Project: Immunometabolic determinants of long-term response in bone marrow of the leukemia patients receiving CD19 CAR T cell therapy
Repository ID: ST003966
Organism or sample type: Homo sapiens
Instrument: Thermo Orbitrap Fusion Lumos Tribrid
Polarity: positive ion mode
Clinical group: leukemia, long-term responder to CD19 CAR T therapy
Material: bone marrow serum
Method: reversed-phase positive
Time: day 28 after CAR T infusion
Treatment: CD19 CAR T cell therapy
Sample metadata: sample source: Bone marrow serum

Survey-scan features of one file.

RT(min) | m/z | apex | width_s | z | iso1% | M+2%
10.70 | 726.258 | 9.5e5 | 5 | - | - | -
10.70 | 114.016 | 9.3e5 | 7 | - | - | -
10.70 | 711.747 | 8.4e5 | 4 | - | - | -
10.71 | 689.734 | 1.4e6 | 5 | - | - | -
10.71 | 774.531 | 1.4e6 | 10 | - | - | -
10.71 | 725.501 | 1.2e6 | 10 | - | - | -
10.71 | 774.733 | 9.1e5 | 10 | - | - | -
10.71 | 786.887 | 8.4e5 | 2 | - | - | -
10.72 | 736.506 | 1.7e6 | 12 | - | - | -
10.72 | 812.541 | 1.3e6 | 9 | - | - | -
10.72 | 666.490 | 1.2e6 | 5 | 2 | 103 | -
10.72 | 112.519 | 1.0e6 | 8 | - | - | -
10.72 | 736.709 | 1.0e6 | 16 | - | - | -
10.72 | 228.232 | 9.2e5 | 4 | - | - | -
10.72 | 839.575 | 8.6e5 | 2 | - | - | -
10.72 | 757.123 | 8.3e5 | 10 | - | - | -
10.72 | 664.217 | 8.2e5 | 4 | - | - | -
10.73 | 723.514 | 1.7e6 | 2 | - | - | -
10.73 | 593.442 | 1.1e6 | 6 | - | - | -
10.73 | 721.495 | 1.1e6 | 5 | - | - | -
10.73 | 894.615 | 9.5e5 | 5 | - | - | -
10.73 | 703.481 | 9.0e5 | 5 | - | - | -
10.73 | 715.251 | 8.1e5 | 7 | - | - | -
10.74 | 800.036 | 1.7e6 | 30 | 1 | 51 | -
10.74 | 729.001 | 1.5e6 | 8 | - | - | -
10.74 | 746.564 | 1.4e6 | 8 | - | - | -
10.74 | 678.473 | 1.3e6 | 10 | 2 | 85 | -
10.74 | 740.039 | 1.2e6 | 5 | - | - | -
10.74 | 660.459 | 1.1e6 | 3 | - | - | -
10.74 | 746.012 | 1.0e6 | 9 | - | - | -
10.74 | 697.314 | 9.7e5 | 7 | - | - | -
10.74 | 408.749 | 9.5e5 | 6 | - | - | -
10.74 | 762.527 | 9.4e5 | 9 | - | - | -
10.74 | 678.726 | 9.2e5 | 8 | - | - | -
10.74 | 689.980 | 8.6e5 | 4 | - | - | -
10.75 | 178.290 | 4.6e6 | 2 | - | - | -
10.75 | 664.456 | 1.0e6 | 5 | - | - | -
10.75 | 737.012 | 9.7e5 | 13 | - | - | -
10.75 | 704.820 | 9.1e5 | 5 | - | - | -
10.76 | 812.036 | 1.4e6 | 18 | - | - | -
10.76 | 701.487 | 1.2e6 | 5 | - | - | -
10.76 | 743.677 | 1.2e6 | 12 | - | - | -
10.76 | 829.557 | 1.1e6 | 8 | - | - | -
10.76 | 850.579 | 1.0e6 | 5 | - | - | -
10.76 | 723.179 | 1.0e6 | 6 | - | - | -
10.76 | 752.560 | 8.8e5 | 15 | - | - | -
10.77 | 658.510 | 2.0e6 | 5 | 1 | 35 | -
10.77 | 352.321 | 1.4e6 | 4 | - | - | -
10.77 | 726.502 | 1.1e6 | 12 | - | - | -
10.77 | 712.491 | 1.0e6 | 6 | - | - | -
10.77 | 803.540 | 9.3e5 | 3 | - | - | -
10.77 | 815.759 | 9.1e5 | 7 | - | - | -
10.77 | 743.505 | 8.2e5 | 7 | - | - | -
10.78 | 721.998 | 1.6e6 | 5 | - | - | -
10.78 | 786.538 | 1.3e6 | 9 | - | - | -
10.78 | 566.570 | 1.1e6 | 15 | - | - | -
10.78 | 714.493 | 1.1e6 | 10 | - | - | -
10.78 | 798.529 | 1.0e6 | 8 | - | - | -
10.78 | 704.244 | 9.0e5 | 8 | - | - | -
10.78 | 676.547 | 8.7e5 | 9 | - | - | -
10.79 | 614.484 | 3.2e6 | 5 | 1 | 35 | -
10.79 | 760.855 | 1.5e6 | 4 | - | - | -
10.79 | 263.237 | 1.5e6 | 2 | - | - | -
10.79 | 585.387 | 1.5e6 | 2 | - | - | -
10.79 | 675.470 | 1.5e6 | 9 | - | - | -
10.79 | 795.546 | 1.4e6 | 11 | - | - | -
10.79 | 757.323 | 1.3e6 | 6 | - | - | -
10.79 | 802.382 | 1.3e6 | 6 | - | - | -
10.79 | 730.504 | 1.1e6 | 9 | - | - | -
10.79 | 710.491 | 1.1e6 | 10 | - | - | -
10.79 | 716.491 | 8.8e5 | 5 | - | - | -
10.79 | 570.458 | 3.6e6 | 5 | 1 | 32 | -
10.79 | 770.528 | 1.8e6 | 9 | - | - | -
10.79 | 729.504 | 1.2e6 | 17 | - | - | -
10.79 | 112.520 | 1.1e6 | 5 | - | - | -
10.79 | 761.022 | 1.0e6 | 8 | - | - | -
10.79 | 799.881 | 8.9e5 | 7 | - | - | -
10.79 | 644.477 | 8.8e5 | 5 | - | - | -
10.80 | 386.165 | 2.2e6 | 2 | - | - | -
10.80 | 770.362 | 1.6e6 | 10 | - | - | -
10.80 | 763.358 | 1.5e6 | 5 | - | - | -
10.80 | 778.035 | 1.4e6 | 7 | - | - | -
10.80 | 748.317 | 1.1e6 | 8 | - | - | -
10.80 | 768.194 | 9.5e5 | 4 | - | - | -
10.80 | 810.059 | 9.1e5 | 5 | - | - | -
10.80 | 179.107 | 8.8e5 | 38 | - | - | -
10.81 | 527.435 | 1.7e6 | 5 | - | - | -
10.81 | 777.866 | 1.4e6 | 5 | - | - | -
10.81 | 768.732 | 1.3e6 | 8 | - | - | -
10.81 | 818.563 | 1.2e6 | 6 | - | - | -
10.81 | 790.573 | 1.2e6 | 13 | - | - | -
10.81 | 788.038 | 1.1e6 | 15 | - | - | -
10.82 | 482.405 | 4.8e6 | 6 | 1 | 26 | -
10.82 | 654.332 | 3.6e6 | 3 | - | - | -
10.82 | 739.713 | 1.7e6 | 8 | - | - | -
10.82 | 753.518 | 1.4e6 | 9 | - | - | -
10.82 | 739.510 | 1.3e6 | 15 | - | - | -
10.82 | 443.334 | 1.1e6 | 6 | - | - | -
10.82 | 717.492 | 9.8e5 | 4 | - | - | -
10.82 | 785.040 | 9.2e5 | 11 | - | - | -
10.82 | 645.457 | 9.0e5 | 3 | - | - | -
10.83 | 438.379 | 3.6e6 | 6 | - | - | -
10.83 | 748.517 | 2.3e6 | 12 | - | - | -
10.83 | 824.567 | 1.5e6 | 5 | - | - | -
10.83 | 763.027 | 1.4e6 | 21 | - | - | -
10.83 | 730.707 | 1.1e6 | 5 | - | - | -
10.83 | 824.821 | 1.0e6 | 3 | - | - | -
10.83 | 760.521 | 9.7e5 | 8 | - | - | -
10.83 | 667.967 | 8.5e5 | 8 | - | - | -
10.83 | 759.726 | 8.3e5 | 7 | - | - | -
10.84 | 178.288 | 5.5e6 | 5 | - | - | -
10.84 | 526.431 | 4.7e6 | 5 | - | - | -
10.84 | 367.189 | 3.1e6 | 2 | - | - | -
10.84 | 724.504 | 1.9e6 | 7 | - | - | -
10.84 | 162.967 | 1.4e6 | 56 | - | - | -
10.84 | 800.539 | 1.4e6 | 13 | - | - | -
10.84 | 741.016 | 1.3e6 | 5 | - | - | -
10.84 | 718.498 | 1.2e6 | 10 | - | - | -
10.84 | 789.346 | 1.2e6 | 2 | - | - | -
10.84 | 738.507 | 1.2e6 | 7 | - | - | -
10.84 | 422.384 | 1.0e6 | 5 | - | - | -
10.84 | 795.046 | 1.0e6 | 5 | - | - | -
10.84 | 841.571 | 9.9e5 | 8 | - | - | -
10.84 | 217.105 | 8.5e5 | 14 | - | - | -
10.85 | 766.575 | 3.3e6 | 73 | - | - | -
10.85 | 861.493 | 2.1e6 | 58 | - | - | -
10.85 | 722.102 | 1.3e6 | 8 | - | - | -
10.85 | 812.545 | 1.1e6 | 4 | - | - | -
10.85 | 797.951 | 1.1e6 | 7 | - | - | -
10.85 | 550.387 | 1.1e6 | 21 | - | - | -
10.85 | 379.321 | 1.0e6 | 7 | - | - | -
10.85 | 768.932 | 9.6e5 | 4 | - | - | -
10.85 | 798.350 | 9.4e5 | 5 | - | - | -
10.85 | 806.755 | 9.3e5 | 4 | - | - | -
10.85 | 836.572 | 9.1e5 | 11 | - | - | -
10.85 | 746.180 | 9.0e5 | 5 | - | - | -
10.85 | 874.398 | 8.4e5 | 6 | - | - | -
10.85 | 670.429 | 8.2e5 | 5 | - | - | -
10.86 | 565.567 | 2.5e6 | 22 | - | - | -
10.86 | 731.671 | 1.4e6 | 3 | - | - | -
10.86 | 775.527 | 1.2e6 | 3 | - | - | -
10.87 | 427.303 | 2.6e6 | 3 | - | - | -
10.87 | 195.123 | 1.2e6 | 14 | - | - | -
10.87 | 679.448 | 1.1e6 | 5 | - | - | -
10.88 | 394.353 | 2.2e6 | 6 | - | - | -
10.88 | 387.311 | 1.9e6 | 3 | - | - | -
10.88 | 763.525 | 1.7e6 | 8 | - | - | -
10.88 | 698.482 | 1.6e6 | 10 | - | - | -
10.88 | 326.306 | 1.3e6 | 2 | - | - | -
10.88 | 746.513 | 1.2e6 | 9 | - | - | -
10.88 | 668.132 | 1.2e6 | 5 | - | - | -
10.88 | 721.496 | 1.1e6 | 10 | - | - | -
10.88 | 696.478 | 1.1e6 | 14 | - | - | -
10.88 | 721.902 | 1.0e6 | 8 | - | - | -
10.88 | 634.445 | 9.8e5 | 6 | - | - | -
10.88 | 797.045 | 9.3e5 | 6 | - | - | -
10.88 | 466.410 | 9.0e5 | 5 | - | - | -
10.88 | 740.767 | 8.9e5 | 6 | - | - | -
10.89 | 350.327 | 1.4e6 | 8 | - | - | -
10.89 | 360.238 | 1.3e6 | 17 | - | - | -
10.89 | 751.521 | 1.2e6 | 15 | - | - | -
10.89 | 702.482 | 1.2e6 | 5 | - | - | -
10.89 | 766.031 | 1.1e6 | 5 | - | - | -
10.89 | 809.553 | 1.1e6 | 7 | - | - | -
10.89 | 773.529 | 9.0e5 | 5 | - | - | -
10.90 | 771.529 | 1.8e6 | 13 | - | - | -
10.90 | 856.584 | 1.4e6 | 9 | - | - | -
10.90 | 789.543 | 1.1e6 | 9 | - | - | -
10.90 | 742.315 | 1.1e6 | 8 | - | - | -
10.90 | 791.947 | 1.0e6 | 3 | - | - | -
10.91 | 716.663 | 1.3e6 | 3 | - | - | -
10.91 | 741.178 | 1.3e6 | 6 | - | - | -
10.91 | 467.373 | 9.8e5 | 9 | - | - | -
10.91 | 699.482 | 9.3e5 | 11 | - | - | -
10.91 | 788.608 | 8.6e5 | 16 | - | - | -
10.91 | 101.011 | 8.3e5 | 7 | - | - | -
10.92 | 124.087 | 4.8e6 | 6 | - | - | -
10.92 | 352.178 | 3.6e6 | 3 | - | - | -
10.92 | 765.528 | 1.9e6 | 13 | - | - | -
10.92 | 354.173 | 1.3e6 | 3 | - | - | -
10.92 | 827.568 | 1.1e6 | 5 | - | - | -
10.92 | 885.493 | 8.7e5 | 4 | - | - | -
10.93 | 361.167 | 2.1e6 | 2 | - | - | -
10.93 | 362.165 | 1.8e6 | 2 | - | - | -
10.93 | 856.788 | 9.5e5 | 7 | - | - | -
10.94 | 692.480 | 1.6e6 | 13 | - | - | -
10.94 | 707.492 | 1.5e6 | 9 | - | - | -
10.94 | 758.358 | 1.3e6 | 5 | - | - | -
10.94 | 789.876 | 1.1e6 | 8 | - | - | -
10.94 | 791.549 | 8.6e5 | 8 | - | - | -
10.95 | 178.291 | 4.0e6 | 7 | - | - | -
10.95 | 719.498 | 1.2e6 | 36 | - | - | -
10.95 | 166.989 | 1.1e6 | 15 | - | - | -
10.95 | 741.012 | 1.0e6 | 8 | - | - | -
10.95 | 809.758 | 9.7e5 | 10 | - | - | -
10.96 | 381.336 | 2.6e6 | 3 | - | - | -
10.96 | 426.394 | 2.0e6 | 2 | - | - | -
10.96 | 734.505 | 1.9e6 | 5 | - | - | -
10.96 | 733.511 | 1.9e6 | 8 | 2 | 58 | -
10.96 | 771.734 | 1.5e6 | 8 | - | - | -
10.96 | 773.034 | 1.5e6 | 7 | - | - | -
10.96 | 801.546 | 1.4e6 | 9 | - | - | -
10.96 | 797.547 | 1.3e6 | 13 | - | - | -
10.96 | 826.969 | 1.2e6 | 5 | - | - | -
10.96 | 877.000 | 1.2e6 | 4 | - | - | -
10.96 | 730.908 | 1.1e6 | 14 | - | - | -
10.96 | 724.906 | 9.9e5 | 4 | - | - | -
10.96 | 363.326 | 9.6e5 | 5 | - | - | -
10.96 | 759.025 | 9.5e5 | 4 | - | - | -
10.96 | 742.716 | 9.5e5 | 4 | - | - | -
10.96 | 749.508 | 9.3e5 | 12 | - | - | -
10.96 | 810.159 | 8.4e5 | 4 | - | - | -
10.96 | 768.932 | 8.2e5 | 4 | - | - | -
10.96 | 132.531 | 8.2e5 | 10 | - | - | -
10.97 | 453.319 | 2.7e6 | 3 | - | - | -
10.97 | 742.515 | 1.9e6 | 5 | - | - | -
10.97 | 800.954 | 1.8e6 | 9 | - | - | -
10.97 | 792.147 | 1.6e6 | 6 | - | - | -
10.97 | 744.018 | 1.5e6 | 4 | - | - | -
10.97 | 750.851 | 1.3e6 | 5 | - | - | -
10.97 | 800.543 | 1.2e6 | 4 | - | - | -
10.97 | 847.579 | 1.1e6 | 9 | - | - | -
10.97 | 818.364 | 9.8e5 | 11 | - | - | -
10.97 | 822.557 | 9.6e5 | 6 | - | - | -
10.97 | 795.545 | 9.1e5 | 9 | - | - | -
10.97 | 813.551 | 8.9e5 | 4 | - | - | -
10.97 | 751.322 | 8.3e5 | 5 | - | - | -
10.97 | 775.199 | 8.2e5 | 7 | - | - | -
10.98 | 268.246 | 3.5e6 | 27 | - | - | -
10.98 | 731.504 | 1.6e6 | 19 | - | - | -
10.98 | 762.929 | 1.4e6 | 7 | - | - | -
10.98 | 830.172 | 1.3e6 | 4 | - | - | -
10.98 | 812.609 | 1.3e6 | 17 | - | - | -
10.98 | 726.502 | 1.2e6 | 5 | 2 | 101 | -
10.98 | 687.479 | 1.0e6 | 6 | - | - | -
10.98 | 584.887 | 9.9e5 | 2 | - | - | -
10.98 | 266.139 | 9.5e5 | 17 | - | - | -
10.98 | 316.175 | 8.9e5 | 5 | - | - | -
10.99 | 269.226 | 4.8e6 | 3 | 1 | 22 | -
10.99 | 244.138 | 1.5e6 | 2 | - | - | -
10.99 | 753.923 | 1.3e6 | 8 | - | - | -
10.99 | 597.890 | 8.1e5 | 2 | - | - | -
11.00 | 573.887 | 3.9e6 | 3 | - | - | -
11.00 | 239.237 | 1.7e6 | 4 | - | - | -
11.00 | 751.186 | 1.2e6 | 4 | - | - | -
11.00 | 733.673 | 1.2e6 | 5 | 2 | 77 | -
11.01 | 777.538 | 1.6e6 | 26 | - | - | -
11.01 | 431.352 | 1.5e6 | 10 | - | - | -
11.01 | 826.567 | 1.4e6 | 5 | - | - | -
11.01 | 736.510 | 1.3e6 | 11 | - | - | -
11.02 | 178.290 | 4.4e6 | 3 | - | - | -
11.02 | 309.131 | 1.3e6 | 11 | - | - | -
11.02 | 812.360 | 1.0e6 | 5 | - | - | -
11.02 | 752.520 | 1.0e6 | 3 | - | - | -
11.02 | 300.181 | 8.9e5 | 6 | - | - | -
11.02 | 311.147 | 8.9e5 | 3 | - | - | -
11.03 | 828.551 | 5.8e6 | 3 | 1 | 59 | -
11.03 | 830.566 | 5.5e6 | 3 | 1 | 52 | -
11.03 | 518.322 | 4.2e6 | 2 | - | - | -
11.03 | 754.537 | 3.2e6 | 13 | 1 | 48 | -
11.03 | 778.535 | 2.4e6 | 3 | 1 | 53 | -
11.03 | 802.537 | 2.3e6 | 3 | - | - | -
11.03 | 803.544 | 2.0e6 | 5 | - | - | -
11.03 | 587.549 | 1.4e6 | 5 | - | - | -
11.03 | 451.303 | 1.4e6 | 4 | - | - | -
11.03 | 559.397 | 1.4e6 | 5 | - | - | -
11.03 | 489.356 | 1.2e6 | 8 | - | - | -
11.03 | 562.416 | 1.1e6 | 7 | - | - | -
11.03 | 455.225 | 1.0e6 | 14 | - | - | -
11.03 | 304.176 | 9.8e5 | 20 | - | - | -
11.03 | 533.382 | 9.0e5 | 2 | - | - | -
11.03 | 790.041 | 8.4e5 | 3 | - | - | -
11.04 | 339.163 | 5.2e6 | 3 | - | - | -
11.04 | 338.166 | 2.7e6 | 3 | - | - | -
11.04 | 323.147 | 1.8e6 | 7 | - | - | -
11.04 | 397.183 | 1.6e6 | 12 | - | - | -
11.04 | 341.158 | 1.4e6 | 5 | - | - | -
11.04 | 395.205 | 1.4e6 | 19 | - | - | -
11.04 | 839.578 | 1.4e6 | 3 | - | - | -
11.04 | 631.454 | 1.3e6 | 3 | - | - | -
11.04 | 477.355 | 1.3e6 | 5 | - | - | -
11.04 | 100.967 | 1.2e6 | 46 | - | - | -
11.04 | 409.220 | 1.2e6 | 11 | - | - | -
11.04 | 483.257 | 1.1e6 | 5 | - | - | -
11.04 | 409.184 | 1.0e6 | 6 | - | - | -
11.04 | 451.231 | 9.3e5 | 6 | - | - | -
11.04 | 495.257 | 9.1e5 | 8 | - | - | -
11.04 | 365.157 | 9.0e5 | 6 | - | - | -
11.04 | 383.204 | 9.0e5 | 7 | - | - | -
11.04 | 141.959 | 8.8e5 | 8 | - | - | -
11.04 | 439.194 | 8.8e5 | 6 | - | - | -
11.04 | 421.220 | 8.6e5 | 6 | - | - | -
11.04 | 615.459 | 8.1e5 | 5 | - | - | -
11.04 | 467.261 | 8.1e5 | 9 | - | - | -
11.05 | 522.597 | 2.5e6 | 2 | - | - | -
11.05 | 381.189 | 2.4e6 | 6 | - | - | -
11.05 | 509.381 | 2.2e6 | 3 | - | - | -
11.05 | 353.157 | 2.0e6 | 10 | - | - | -
11.05 | 165.991 | 1.6e6 | 13 | - | - | -
11.05 | 367.173 | 1.6e6 | 7 | - | - | -
11.05 | 425.215 | 1.4e6 | 11 | - | - | -
11.05 | 295.115 | 1.4e6 | 6 | - | - | -
11.05 | 762.728 | 1.4e6 | 4 | - | - | -
11.05 | 142.991 | 1.4e6 | 47 | - | - | -
11.05 | 437.215 | 1.3e6 | 7 | - | - | -
11.05 | 754.125 | 1.1e6 | 3 | - | - | -
11.05 | 481.241 | 1.1e6 | 3 | - | - | -
11.05 | 859.595 | 1.1e6 | 4 | - | - | -
11.05 | 379.173 | 1.0e6 | 7 | - | - | -
11.05 | 423.236 | 1.0e6 | 11 | - | - | -
11.05 | 774.534 | 1.0e6 | 7 | - | - | -
11.05 | 116.972 | 9.6e5 | 17 | - | - | -
11.05 | 101.011 | 9.5e5 | 4 | - | - | -
11.05 | 383.168 | 9.4e5 | 9 | - | - | -
11.05 | 469.241 | 9.1e5 | 9 | - | - | -
11.05 | 446.275 | 9.0e5 | 18 | - | - | -
11.05 | 355.173 | 8.7e5 | 5 | - | - | -
11.05 | 453.210 | 8.6e5 | 9 | - | - | -
11.05 | 441.210 | 8.1e5 | 9 | - | - | -
11.05 | 439.230 | 1.6e6 | 10 | - | - | -
11.05 | 628.500 | 1.6e6 | 3 | - | - | -
11.05 | 821.565 | 1.5e6 | 10 | - | - | -
11.05 | 775.367 | 1.5e6 | 2 | - | - | -
11.05 | 836.569 | 1.4e6 | 5 | - | - | -
11.05 | 772.530 | 1.2e6 | 8 | - | - | -
11.05 | 812.562 | 1.2e6 | 5 | - | - | -
11.05 | 672.526 | 1.2e6 | 5 | - | - | -
11.05 | 838.778 | 1.1e6 | 7 | - | - | -
11.05 | 497.273 | 1.1e6 | 14 | - | - | -
11.05 | 351.178 | 9.5e5 | 15 | - | - | -
11.05 | 511.251 | 9.4e5 | 5 | - | - | -
11.05 | 365.194 | 9.4e5 | 5 | - | - | -
11.05 | 220.133 | 8.8e5 | 11 | - | - | -
11.06 | 575.467 | 2.6e6 | 5 | 1 | 35 | -
11.06 | 584.473 | 2.2e6 | 6 | - | - | -
11.06 | 339.142 | 1.2e6 | 11 | - | - | -
11.06 | 423.199 | 1.1e6 | 7 | - | - | -
11.06 | 461.361 | 1.0e6 | 11 | - | - | -
11.06 | 395.168 | 9.3e5 | 7 | - | - | -
11.07 | 514.241 | 1.7e6 | 3 | - | - | -
11.07 | 112.520 | 1.3e6 | 18 | - | - | -
11.08 | 478.329 | 2.3e6 | 6 | 1 | 35 | -
11.08 | 683.543 | 1.9e6 | 3 | 1 | 49 | -
11.08 | 740.027 | 1.3e6 | 3 | - | - | -
11.09 | 178.290 | 4.7e6 | 2 | - | - | -
11.09 | 585.386 | 3.3e6 | 5 | 2 | 84 | -
11.09 | 572.887 | 2.3e6 | 5 | - | - | -
11.09 | 598.393 | 1.9e6 | 3 | 2 | 55 | -
11.09 | 952.666 | 1.9e6 | 3 | - | - | -
11.09 | 964.667 | 1.5e6 | 4 | - | - | -
11.09 | 427.357 | 1.5e6 | 2 | - | - | -
11.09 | 596.349 | 1.5e6 | 2 | - | - | -
11.09 | 584.885 | 1.5e6 | 5 | - | - | -
11.09 | 763.028 | 1.4e6 | 3 | 2 | 99 | -
11.09 | 811.030 | 1.4e6 | 6 | - | - | -
11.09 | 812.034 | 1.3e6 | 2 | 2 | 93 | -
11.09 | 786.527 | 1.3e6 | 6 | - | - | -
11.09 | 517.387 | 1.2e6 | 10 | - | - | -
11.09 | 685.435 | 1.1e6 | 3 | - | - | -
11.09 | 234.132 | 8.4e5 | 3 | - | - | -
11.09 | 177.952 | 8.2e5 | 2 | - | - | -
11.10 | 480.250 | 4.3e6 | 3 | - | - | -
11.10 | 331.285 | 4.3e6 | 2 | - | - | -
11.10 | 190.001 | 4.2e6 | 5 | - | - | -
11.10 | 738.025 | 4.2e6 | 3 | 2 | 146 | -
11.10 | 239.237 | 3.8e6 | 5 | - | - | -
11.10 | 380.257 | 3.4e6 | 3 | - | - | -
11.10 | 358.244 | 3.4e6 | 3 | - | - | -
11.10 | 690.021 | 2.9e6 | 3 | 2 | 107 | -
11.10 | 175.955 | 2.7e6 | 3 | - | - | -
11.10 | 479.251 | 2.3e6 | 3 | - | - | -
11.10 | 429.229 | 2.3e6 | 4 | - | - | -
11.10 | 787.029 | 2.0e6 | 3 | 2 | 107 | -
11.10 | 750.024 | 2.0e6 | 3 | 2 | 134 | -
11.10 | 456.287 | 1.9e6 | 5 | 2 | 76 | -
11.10 | 379.758 | 1.9e6 | 2 | - | - | -
11.10 | 191.996 | 1.8e6 | 3 | - | - | -
11.10 | 255.646 | 1.7e6 | 5 | - | - | -
11.10 | 174.957 | 1.7e6 | 2 | - | - | -
11.10 | 718.480 | 1.6e6 | 3 | - | - | -
11.10 | 799.028 | 1.5e6 | 5 | 2 | 144 | -
11.10 | 361.242 | 1.5e6 | 5 | - | - | -
11.10 | 597.888 | 1.4e6 | 2 | - | - | -
11.10 | 523.383 | 1.4e6 | 3 | - | - | -
11.10 | 214.619 | 1.4e6 | 4 | - | - | -
11.10 | 587.397 | 1.3e6 | 5 | - | - | -
11.10 | 689.522 | 1.2e6 | 3 | - | - | -
11.10 | 545.889 | 1.2e6 | 3 | - | - | -
11.10 | 597.387 | 1.2e6 | 2 | - | - | -
11.10 | 257.248 | 1.2e6 | 2 | - | - | -
11.10 | 244.137 | 1.1e6 | 2 | - | - | -
11.10 | 237.129 | 1.1e6 | 3 | - | - | -
11.10 | 404.228 | 8.9e5 | 27 | - | - | -
11.10 | 977.675 | 8.6e5 | 2 | - | - | -
11.10 | 109.101 | 8.6e5 | 10 | - | - | -
11.11 | 282.279 | 5.0e6 | 3 | - | - | -
11.11 | 457.350 | 1.3e6 | 5 | - | - | -
11.11 | 256.145 | 9.8e5 | 3 | - | - | -
11.11 | 428.231 | 9.3e5 | 4 | - | - | -
11.12 | 838.574 | 1.1e6 | 25 | - | - | -
